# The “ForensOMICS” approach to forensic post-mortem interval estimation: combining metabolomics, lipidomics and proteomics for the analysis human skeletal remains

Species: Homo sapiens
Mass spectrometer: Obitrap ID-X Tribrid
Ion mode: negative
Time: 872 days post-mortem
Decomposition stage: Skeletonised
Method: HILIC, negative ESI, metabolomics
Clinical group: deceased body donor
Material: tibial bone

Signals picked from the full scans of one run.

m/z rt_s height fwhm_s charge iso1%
844.646 543 6.4e4 3 - -
684.423 544 2.7e5 77 - -
863.658 544 2.3e5 7 1 55
1012.763 544 1.4e5 18 - -
1037.734 544 1.1e5 17 - -
915.701 544 9.9e4 10 - -
922.599 544 6.0e4 11 - -
1084.729 544 4.5e4 14 - -
917.665 544 4.2e4 6 - -
933.696 545 9.4e4 7 1 65
1097.701 545 6.8e4 26 1 73
1078.741 545 5.5e4 6 - -
962.733 545 9.4e4 17 - -
700.607 545 7.8e4 4 - -
657.507 545 4.2e4 7 - -
897.698 546 2.0e5 32 - -
959.714 546 2.0e5 12 1 67
881.667 546 1.4e5 15 1 51
1044.774 546 1.1e5 9 - -
917.707 546 9.2e4 11 - -
684.529 546 7.9e4 5 - -
1088.724 546 6.5e4 5 - -
1066.729 546 6.3e4 14 - -
1052.768 546 6.3e4 6 - -
536.197 546 5.6e4 9 - -
919.760 546 5.4e4 6 - -
916.703 546 5.1e4 5 - -
455.248 546 5.1e4 19 - -
527.288 546 4.5e4 19 - -
1081.709 547 1.6e5 7 1 52
1005.769 547 1.0e5 6 1 99
810.646 547 4.9e4 3 - -
1022.744 548 9.4e4 6 - -
841.565 548 6.7e4 6 - -
918.708 548 5.4e4 18 - -
682.527 548 5.0e4 6 - -
692.617 548 4.9e4 3 - -
1036.731 548 2.0e5 17 - -
683.526 548 1.5e5 6 - -
1042.760 548 1.4e5 29 - -
